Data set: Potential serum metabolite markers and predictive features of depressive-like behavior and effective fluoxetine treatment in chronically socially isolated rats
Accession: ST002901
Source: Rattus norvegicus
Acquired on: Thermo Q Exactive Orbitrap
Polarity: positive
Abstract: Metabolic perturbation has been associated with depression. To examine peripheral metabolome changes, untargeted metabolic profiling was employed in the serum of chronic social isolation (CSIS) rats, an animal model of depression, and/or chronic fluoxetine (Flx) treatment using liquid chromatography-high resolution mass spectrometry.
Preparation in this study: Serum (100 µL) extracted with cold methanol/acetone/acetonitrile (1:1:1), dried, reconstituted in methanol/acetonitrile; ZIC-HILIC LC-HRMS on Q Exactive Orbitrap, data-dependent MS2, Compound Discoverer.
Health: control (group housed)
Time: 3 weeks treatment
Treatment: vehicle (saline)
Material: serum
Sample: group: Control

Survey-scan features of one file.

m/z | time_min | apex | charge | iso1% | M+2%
224.0832 | 9.01 | 1.3e6 | 1 | 12 | 24
84.0572 | 9.01 | 1.2e6 | 1 | 9 | -
380.2548 | 9.01 | 8.8e5 | - | - | -
123.0852 | 9.01 | 2.9e5 | - | - | -
83.0687 | 9.01 | 2.5e5 | - | - | -
83.0520 | 9.01 | 2.0e5 | - | - | -
128.0702 | 9.01 | 2.0e5 | - | - | -
141.1020 | 9.01 | 1.5e5 | - | - | -
241.0814 | 9.01 | 1.3e5 | - | - | -
606.4476 | 9.06 | 1.6e6 | - | - | -
217.0966 | 9.06 | 5.6e5 | - | - | -
140.0105 | 9.06 | 4.0e5 | - | - | -
124.9993 | 9.06 | 2.8e5 | - | - | -
166.0261 | 9.06 | 2.1e5 | - | - | -
98.9840 | 9.06 | 2.1e5 | - | - | -
209.0539 | 9.06 | 1.4e5 | - | - | -
542.3234 | 9.11 | 1.1e6 | 1 | 27 | -
131.0909 | 9.11 | 8.4e5 | - | - | -
223.1072 | 9.11 | 4.4e5 | - | - | -
71.0706 | 9.11 | 1.1e5 | - | - | -
166.0611 | 9.11 | 1.1e5 | - | - | -
104.1034 | 9.17 | 3.0e5 | - | - | -
130.3339 | 9.17 | 2.2e5 | - | - | -
71.0712 | 9.17 | 1.8e5 | - | - | -
124.0832 | 9.23 | 1.7e6 | - | - | -
520.3714 | 9.23 | 1.1e6 | - | - | -
102.0549 | 9.23 | 8.7e5 | - | - | -
154.0973 | 9.23 | 8.3e5 | - | - | -
155.0685 | 9.23 | 6.9e5 | - | - | -
478.3263 | 9.23 | 5.1e5 | - | - | -
124.3340 | 9.23 | 4.9e5 | - | - | -
262.1644 | 9.23 | 3.9e5 | - | - | -
480.3087 | 9.28 | 5.8e5 | - | - | -
538.4218 | 9.28 | 5.3e5 | - | - | -
492.3069 | 9.28 | 3.7e5 | - | - | -
71.0724 | 9.28 | 1.1e5 | - | - | -
61.0398 | 9.34 | 1.2e6 | - | - | -
86.0962 | 9.34 | 8.0e5 | - | - | -
90.0912 | 9.34 | 4.4e5 | - | - | -
189.1230 | 9.34 | 4.0e5 | - | - | -
382.2708 | 9.34 | 3.5e5 | 1 | 31 | -
494.3603 | 9.34 | 3.0e5 | - | - | -
584.3335 | 9.34 | 2.3e5 | - | - | -
378.2396 | 9.34 | 2.0e5 | - | - | -
121.0840 | 9.34 | 8.1e4 | - | - | -
506.3597 | 9.39 | 1.5e6 | - | - | -
178.1053 | 9.39 | 1.4e6 | - | - | -
204.1226 | 9.39 | 1.2e6 | - | - | -
538.3499 | 9.39 | 5.0e5 | - | - | -
195.1235 | 9.39 | 4.5e5 | - | - | -
278.0936 | 9.39 | 3.6e5 | - | - | -
130.1588 | 9.39 | 2.5e5 | - | - | -
245.1488 | 9.39 | 2.1e5 | - | - | -
127.0725 | 9.39 | 2.0e5 | - | - | -
264.2679 | 9.39 | 1.4e5 | - | - | -
120.1017 | 9.45 | 1.1e6 | - | - | -
60.0446 | 9.45 | 8.3e5 | - | - | -
468.3432 | 9.45 | 7.2e5 | - | - | -
74.0963 | 9.45 | 4.8e5 | - | - | -
317.2064 | 9.45 | 4.0e5 | - | - | -
123.0852 | 9.45 | 3.1e5 | - | - | -
445.2709 | 9.45 | 2.1e5 | - | - | -
111.0551 | 9.45 | 1.9e5 | - | - | -
266.0739 | 9.50 | 1.6e6 | - | - | -
168.0650 | 9.50 | 1.4e6 | - | - | -
113.0473 | 9.50 | 1.2e6 | - | - | -
61.0398 | 9.50 | 9.1e5 | - | - | -
144.0651 | 9.50 | 4.1e5 | - | - | -
74.0599 | 9.50 | 3.6e5 | - | - | -
129.1020 | 9.50 | 3.6e5 | - | - | -
510.3177 | 9.50 | 3.0e5 | - | - | -
114.0547 | 9.50 | 2.7e5 | - | - | -
88.0391 | 9.50 | 2.7e5 | - | - | -
180.1013 | 9.50 | 2.1e5 | - | - | -
142.0860 | 9.50 | 1.5e5 | - | - | -
163.0596 | 9.50 | 1.1e5 | - | - | -
83.0398 | 9.50 | 9.4e4 | - | - | -
83.0757 | 9.50 | 3.9e4 | - | - | -
512.3335 | 9.56 | 1.5e6 | 1 | 23 | -
110.0199 | 9.56 | 1.2e6 | - | - | -
180.0862 | 9.56 | 9.7e5 | - | - | -
212.0910 | 9.56 | 9.7e5 | - | - | -
815.6972 | 9.56 | 8.5e5 | 1 | 55 | 20
64.0158 | 9.56 | 6.8e5 | - | - | -
378.1593 | 9.56 | 6.1e5 | - | - | -
88.0503 | 9.56 | 5.5e5 | - | - | -
102.0911 | 9.56 | 5.1e5 | - | - | -
221.1101 | 9.56 | 4.9e5 | - | - | -
328.1380 | 9.56 | 4.7e5 | - | - | -
79.0289 | 9.56 | 3.6e5 | - | - | -
516.1153 | 9.56 | 2.7e5 | - | - | -
359.1027 | 9.56 | 2.5e5 | - | - | -
357.1055 | 9.56 | 2.5e5 | - | - | -
127.0386 | 9.56 | 2.2e5 | - | - | -
310.1273 | 9.56 | 2.1e5 | - | - | -
122.0267 | 9.56 | 1.7e5 | - | - | -
194.1172 | 9.56 | 1.3e5 | - | - | -
97.0282 | 9.56 | 1.1e5 | - | - | -
223.9878 | 9.56 | 1.1e5 | - | - | -
120.0653 | 9.56 | 1.0e5 | - | - | -
284.3303 | 9.56 | 5.9e4 | - | - | -
123.0963 | 9.61 | 1.4e6 | - | - | -
80.0493 | 9.61 | 1.2e6 | - | - | -
380.2550 | 9.61 | 1.1e6 | 1 | 19 | -
213.9823 | 9.61 | 8.3e5 | - | - | -
83.0576 | 9.61 | 6.9e5 | - | - | -
758.5667 | 9.61 | 5.7e5 | 1 | 36 | 19
576.3279 | 9.61 | 4.1e5 | - | - | -
133.0606 | 9.61 | 3.5e5 | - | - | -
145.0491 | 9.61 | 3.2e5 | - | - | -
85.0283 | 9.61 | 3.2e5 | - | - | -
786.5972 | 9.61 | 3.2e5 | 1 | 41 | -
94.0524 | 9.61 | 3.1e5 | - | - | -
154.9897 | 9.61 | 3.1e5 | - | - | -
810.5986 | 9.61 | 2.8e5 | 1 | 64 | -
782.5655 | 9.61 | 2.6e5 | 1 | 61 | -
260.1600 | 9.61 | 2.2e5 | - | - | -
814.6844 | 9.61 | 2.2e5 | - | - | -
125.1064 | 9.61 | 2.0e5 | - | - | -
162.0758 | 9.61 | 2.0e5 | - | - | -
230.1380 | 9.61 | 1.9e5 | - | - | -
142.0647 | 9.61 | 1.7e5 | - | - | -
279.1331 | 9.61 | 1.7e5 | - | - | -
79.0415 | 9.61 | 1.7e5 | - | - | -
784.5795 | 9.61 | 1.5e5 | - | - | -
146.0807 | 9.61 | 1.2e5 | - | - | -
829.7121 | 9.61 | 1.0e5 | - | - | -
70.0649 | 9.61 | 9.0e4 | - | - | -
301.1708 | 9.61 | 8.8e4 | - | - | -
122.0710 | 9.66 | 1.4e6 | - | - | -
167.0812 | 9.66 | 7.4e5 | - | - | -
105.0421 | 9.66 | 5.7e5 | - | - | -
114.0911 | 9.66 | 4.4e5 | - | - | -
277.0885 | 9.66 | 4.4e5 | - | - | -
592.3225 | 9.66 | 3.4e5 | - | - | -
244.1171 | 9.66 | 3.0e5 | - | - | -
278.0932 | 9.66 | 2.6e5 | - | - | -
203.0521 | 9.66 | 2.4e5 | - | - | -
128.1067 | 9.66 | 1.0e5 | - | - | -
280.1380 | 9.66 | 6.7e4 | - | - | -
158.1090 | 9.71 | 1.5e6 | - | - | -
315.1110 | 9.71 | 1.3e6 | - | - | -
60.0558 | 9.71 | 1.3e6 | - | - | -
126.0660 | 9.71 | 4.4e5 | - | - | -
104.0704 | 9.71 | 2.5e5 | - | - | -
142.1166 | 9.71 | 2.4e5 | - | - | -
258.1327 | 9.71 | 1.2e5 | - | - | -
134.0810 | 9.71 | 8.6e4 | - | - | -
96.0442 | 9.71 | 6.4e4 | - | - | -
76.0392 | 9.71 | 5.5e4 | - | - | -
105.0444 | 9.71 | 5.0e4 | - | - | -
413.1365 | 9.77 | 1.2e6 | 1 | 25 | -
143.0811 | 9.77 | 3.6e5 | - | - | -
102.1275 | 9.77 | 1.4e5 | - | - | -
297.1436 | 9.77 | 8.8e4 | - | - | -
247.1282 | 9.82 | 1.5e6 | - | - | -
84.0572 | 9.82 | 7.7e5 | - | - | -
245.1601 | 9.82 | 2.9e5 | - | - | -
606.0590 | 9.82 | 1.8e5 | - | - | -
872.0731 | 9.93 | 3.1e5 | - | - | -
550.0615 | 9.93 | 3.0e5 | - | - | -
73.0340 | 9.93 | 7.7e4 | - | - | -
712.0658 | 9.99 | 1.4e6 | - | - | -
714.0627 | 9.99 | 1.3e6 | - | - | -
84.0806 | 9.99 | 1.2e6 | - | - | -
336.0520 | 9.99 | 9.8e5 | - | - | -
552.0585 | 9.99 | 9.0e5 | - | - | -
553.0573 | 9.99 | 8.8e5 | - | - | -
118.0711 | 9.99 | 8.0e5 | - | - | -
285.0461 | 9.99 | 6.6e5 | - | - | -
554.0554 | 9.99 | 6.4e5 | - | - | -
551.0597 | 9.99 | 6.2e5 | - | - | -
710.0687 | 9.99 | 5.6e5 | - | - | -
88.0634 | 9.99 | 4.7e5 | - | - | -
555.0539 | 9.99 | 4.6e5 | - | - | -
283.0489 | 9.99 | 4.4e5 | - | - | -
874.0698 | 9.99 | 3.5e5 | 1 | 74 | -
71.0370 | 9.99 | 3.5e5 | - | - | -
67.0417 | 9.99 | 3.3e5 | - | - | -
556.0497 | 9.99 | 2.7e5 | - | - | -
105.0899 | 9.99 | 2.6e5 | - | - | -
871.0735 | 9.99 | 2.6e5 | - | - | -
79.0064 | 9.99 | 2.1e5 | - | - | -
232.0431 | 9.99 | 2.0e5 | - | - | -
367.1487 | 9.99 | 1.8e5 | - | - | -
289.0400 | 9.99 | 1.7e5 | - | - | -
603.0602 | 9.99 | 1.3e5 | - | - | -
121.0643 | 10.04 | 1.6e6 | - | - | -
118.0941 | 10.04 | 1.5e6 | - | - | -
91.0540 | 10.04 | 1.2e6 | - | - | -
118.1001 | 10.04 | 1.2e6 | - | - | -
127.0755 | 10.04 | 1.1e6 | - | - | -
137.0594 | 10.04 | 9.0e5 | - | - | -
191.1045 | 10.04 | 8.5e5 | - | - | -
164.0699 | 10.04 | 7.9e5 | - | - | -
160.0752 | 10.04 | 5.4e5 | - | - | -
144.0805 | 10.04 | 4.8e5 | - | - | -
275.1958 | 10.04 | 3.9e5 | - | - | -
206.0808 | 10.04 | 3.9e5 | - | - | -
60.0809 | 10.04 | 1.1e5 | - | - | -
180.0861 | 10.09 | 1.1e6 | - | - | -
156.0739 | 10.09 | 1.0e6 | - | - | -
378.1593 | 10.09 | 5.5e5 | - | - | -
295.1282 | 10.09 | 4.9e5 | - | - | -
85.0282 | 10.09 | 3.8e5 | - | - | -
109.0645 | 10.09 | 3.6e5 | - | - | -
91.9495 | 10.09 | 2.8e5 | - | - | -
118.0988 | 10.14 | 1.6e6 | - | - | -
110.0200 | 10.14 | 6.1e5 | - | - | -
118.0512 | 10.14 | 4.8e5 | - | - | -
213.9826 | 10.14 | 1.9e5 | - | - | -
156.0417 | 10.20 | 7.1e5 | - | - | -
160.0358 | 10.20 | 5.1e5 | - | - | -
133.0605 | 10.20 | 2.3e5 | - | - | -
146.0808 | 10.20 | 2.1e5 | - | - | -
312.1103 | 10.25 | 2.0e5 | - | - | -
98.0599 | 10.25 | 1.8e5 | - | - | -
80.0494 | 10.25 | 1.8e5 | - | - | -
83.0677 | 10.25 | 9.1e4 | - | - | -
82.0416 | 10.25 | 8.1e4 | - | - | -
158.0808 | 10.30 | 4.2e5 | - | - | -
456.1853 | 10.36 | 8.8e5 | 1 | 21 | -
182.9848 | 10.36 | 6.3e5 | - | - | -
148.0965 | 10.36 | 4.7e5 | - | - | -
124.0390 | 10.36 | 4.7e5 | - | - | -
104.0735 | 10.36 | 3.8e5 | - | - | -
84.9107 | 10.36 | 2.6e5 | - | - | -
758.5667 | 10.36 | 2.3e5 | - | - | -
545.3417 | 10.36 | 1.5e5 | - | - | -
212.0947 | 10.36 | 1.2e5 | - | - | -
224.0112 | 10.36 | 1.1e5 | - | - | -
139.9877 | 10.36 | 7.5e4 | - | - | -
184.9852 | 10.36 | 7.4e4 | - | - | -
180.0215 | 10.36 | 6.9e4 | - | - | -
181.0142 | 10.36 | 5.4e4 | - | - | -
62.0601 | 10.41 | 1.2e6 | - | - | -
245.1490 | 10.41 | 8.5e5 | 1 | 12 | -
123.0551 | 10.41 | 6.9e5 | - | - | -
497.3420 | 10.41 | 3.5e5 | - | - | -
88.0392 | 10.41 | 2.8e5 | - | - | -
128.0702 | 10.41 | 2.3e5 | - | - | -
83.0569 | 10.41 | 1.9e5 | - | - | -
139.1188 | 10.41 | 1.7e5 | - | - | -
141.0657 | 10.41 | 1.4e5 | - | - | -
195.1225 | 10.41 | 1.4e5 | - | - | -
104.0666 | 10.41 | 1.3e5 | - | - | -
114.0913 | 10.41 | 1.3e5 | - | - | -
197.0004 | 10.41 | 1.2e5 | - | - | -
216.1227 | 10.41 | 1.1e5 | - | - | -
142.0860 | 10.41 | 9.5e4 | - | - | -
297.1437 | 10.41 | 9.1e4 | - | - | -
786.5973 | 10.41 | 8.0e4 | - | - | -
76.0756 | 10.41 | 7.8e4 | - | - | -
703.5736 | 10.41 | 7.2e4 | - | - | -
216.1337 | 10.41 | 6.8e4 | - | - | -
523.3583 | 10.41 | 6.3e4 | - | - | -
114.0548 | 10.41 | 6.3e4 | - | - | -
151.0963 | 10.41 | 6.3e4 | - | - | -
105.1102 | 10.41 | 6.2e4 | - | - | -
518.3211 | 10.41 | 6.2e4 | - | - | -
188.0916 | 10.41 | 6.1e4 | - | - | -
181.9880 | 10.41 | 5.9e4 | - | - | -
510.3545 | 10.41 | 5.7e4 | - | - | -
155.1176 | 10.41 | 5.5e4 | - | - | -
482.3233 | 10.41 | 5.2e4 | - | - | -
111.0916 | 10.41 | 5.1e4 | - | - | -
526.3758 | 10.41 | 3.8e4 | - | - | -
156.1380 | 10.41 | 3.7e4 | - | - | -
199.1802 | 10.41 | 3.3e4 | - | - | -
83.0428 | 10.41 | 2.8e4 | - | - | -
134.0809 | 10.47 | 1.1e6 | - | - | -
162.1113 | 10.47 | 7.6e5 | - | - | -
280.1384 | 10.47 | 5.7e5 | - | - | -
86.0598 | 10.47 | 3.7e5 | - | - | -
194.1173 | 10.47 | 2.7e5 | - | - | -
262.1279 | 10.47 | 2.7e5 | - | - | -
204.1226 | 10.47 | 2.6e5 | - | - | -
171.1488 | 10.47 | 2.1e5 | - | - | -
782.5674 | 10.47 | 1.0e5 | - | - | -
196.0966 | 10.47 | 8.8e4 | - | - | -
232.1177 | 10.47 | 6.6e4 | - | - | -
220.0883 | 10.47 | 6.0e4 | - | - | -
208.0600 | 10.47 | 4.8e4 | - | - | -
138.0911 | 10.47 | 4.1e4 | - | - | -
156.0719 | 10.47 | 4.0e4 | - | - | -
77.0911 | 10.47 | 3.1e4 | - | - | -
125.9376 | 10.52 | 1.3e6 | - | - | -
146.1173 | 10.52 | 1.6e5 | - | - | -
175.1075 | 10.52 | 5.3e4 | - | - | -
127.0121 | 10.52 | 5.2e4 | - | - | -
125.1072 | 10.52 | 5.0e4 | - | - | -
97.0759 | 10.52 | 4.2e4 | - | - | -
240.1053 | 10.52 | 3.7e4 | - | - | -
92.1101 | 10.52 | 2.6e4 | - | - | -
74.0963 | 10.58 | 1.2e6 | - | - | -
182.0576 | 10.58 | 5.2e5 | - | - | -
259.0919 | 10.58 | 4.7e5 | - | - | -
534.2946 | 10.58 | 2.4e5 | 1 | 26 | -
196.0732 | 10.58 | 2.1e5 | - | - | -
176.0106 | 10.58 | 1.4e5 | - | - | -
146.1649 | 10.58 | 1.0e5 | - | - | -
189.0521 | 10.58 | 9.4e4 | - | - | -
562.3257 | 10.58 | 8.9e4 | - | - | -
558.2942 | 10.58 | 8.5e4 | - | - | -
582.2944 | 10.58 | 7.2e4 | - | - | -
168.0386 | 10.58 | 5.2e4 | - | - | -
88.1118 | 10.58 | 4.7e4 | - | - | -
128.1068 | 10.58 | 4.3e4 | - | - | -
129.1384 | 10.58 | 3.3e4 | - | - | -
85.0840 | 10.58 | 2.8e4 | - | - | -
122.0711 | 10.63 | 1.4e6 | - | - | -
112.8955 | 10.63 | 1.0e6 | - | - | -
144.0476 | 10.63 | 7.0e5 | - | - | -
114.8924 | 10.63 | 3.2e5 | - | - | -
233.0781 | 10.63 | 2.2e5 | - | - | -
83.0521 | 10.63 | 1.0e5 | - | - | -
209.0537 | 10.63 | 8.6e4 | - | - | -
143.0813 | 10.63 | 5.2e4 | - | - | -
256.2992 | 10.63 | 4.9e4 | - | - | -
277.1041 | 10.63 | 4.7e4 | - | - | -
342.3359 | 10.63 | 4.3e4 | - | - | -
294.8425 | 10.69 | 1.4e6 | - | - | -
127.0499 | 10.69 | 9.2e5 | - | - | -
166.9504 | 10.69 | 5.6e5 | - | - | -
212.9556 | 10.69 | 5.1e5 | - | - | -
280.8177 | 10.69 | 4.9e5 | - | - | -
274.8726 | 10.69 | 3.9e5 | - | - | -
126.9205 | 10.69 | 3.2e5 | - | - | -
282.8152 | 10.69 | 2.3e5 | - | - | -
358.8334 | 10.69 | 1.7e5 | - | - | -
380.8777 | 10.69 | 1.5e5 | - | - | -
225.0863 | 10.69 | 9.5e4 | - | - | -
191.9820 | 10.69 | 9.1e4 | - | - | -
464.8388 | 10.69 | 9.0e4 | - | - | -
247.1282 | 10.80 | 6.5e5 | - | - | -
83.0576 | 10.80 | 6.2e5 | - | - | -
140.9946 | 10.80 | 4.7e5 | - | - | -
361.1719 | 10.85 | 5.6e5 | - | - | -
66.0339 | 10.85 | 1.8e5 | - | - | -
426.2158 | 10.91 | 7.5e5 | - | - | -
144.0649 | 10.91 | 6.5e5 | - | - | -
60.0808 | 10.91 | 4.1e5 | - | - | -
60.0803 | 10.91 | 3.7e5 | - | - | -
67.0417 | 10.91 | 3.5e5 | - | - | -
73.0879 | 10.91 | 1.3e5 | - | - | -
83.0684 | 10.91 | 9.5e4 | - | - | -
64.0158 | 10.96 | 1.1e6 | - | - | -
162.1253 | 10.96 | 1.1e6 | - | - | -
182.9848 | 10.96 | 8.9e5 | - | - | -
162.0912 | 10.96 | 8.8e5 | - | - | -
83.0578 | 10.96 | 6.5e5 | - | - | -
134.0811 | 10.96 | 6.4e5 | - | - | -
162.1382 | 10.96 | 5.8e5 | - | - | -
162.1671 | 10.96 | 5.7e5 | - | - | -
166.0858 | 10.96 | 2.6e5 | - | - | -
96.0635 | 10.96 | 2.5e5 | - | - | -
197.0004 | 10.96 | 2.4e5 | - | - | -
245.1491 | 10.96 | 2.2e5 | - | - | -
150.0581 | 10.96 | 2.0e5 | - | - | -
100.1114 | 10.96 | 1.6e5 | - | - | -
88.0755 | 11.02 | 5.9e5 | - | - | -
70.0651 | 11.02 | 3.2e5 | - | - | -
138.9948 | 11.02 | 2.2e5 | - | - | -
123.0742 | 11.02 | 1.5e5 | - | - | -
144.1019 | 11.07 | 9.9e5 | - | - | -
158.1171 | 11.07 | 5.0e5 | - | - | -
90.0912 | 11.07 | 3.4e5 | - | - | -
125.0149 | 11.07 | 3.2e5 | - | - | -
102.1275 | 11.07 | 1.9e5 | - | - | -
154.9898 | 11.07 | 1.7e5 | - | - | -
96.0442 | 11.07 | 8.2e4 | - | - | -
144.9819 | 11.12 | 1.1e6 | - | - | -
123.0853 | 11.12 | 1.0e6 | - | - | -
442.1693 | 11.12 | 8.4e5 | - | - | -
224.0832 | 11.12 | 8.2e5 | - | - | -
130.1588 | 11.12 | 6.1e5 | - | - | -
146.9802 | 11.12 | 6.0e5 | - | - | -
119.0894 | 11.12 | 5.4e5 | - | - | -
60.0558 | 11.12 | 4.4e5 | - | - | -
207.0567 | 11.12 | 4.2e5 | - | - | -
79.0289 | 11.12 | 3.7e5 | - | - | -
166.0415 | 11.12 | 2.9e5 | - | - | -
226.0802 | 11.12 | 2.7e5 | - | - | -
758.5665 | 11.12 | 1.1e5 | - | - | -
69.0447 | 11.12 | 1.1e5 | - | - | -
75.0997 | 11.12 | 9.2e4 | - | - | -
86.0598 | 11.18 | 7.9e5 | - | - | -
242.9248 | 11.23 | 1.9e5 | - | - | -
169.0395 | 11.29 | 1.6e6 | - | - | -
707.9272 | 11.29 | 1.5e6 | - | - | -
175.0451 | 11.29 | 1.4e6 | - | - | -
104.9922 | 11.29 | 1.3e6 | - | - | -
881.8782 | 11.29 | 1.2e6 | - | - | -
656.3957 | 11.29 | 1.1e6 | - | - | -
758.3765 | 11.29 | 8.1e5 | - | - | -
860.3570 | 11.29 | 7.8e5 | - | - | -
91.9499 | 11.29 | 4.0e5 | - | - | -
64.0209 | 11.29 | 3.8e5 | - | - | -
64.0111 | 11.29 | 3.2e5 | - | - | -
517.9817 | 11.29 | 3.2e5 | - | - | -
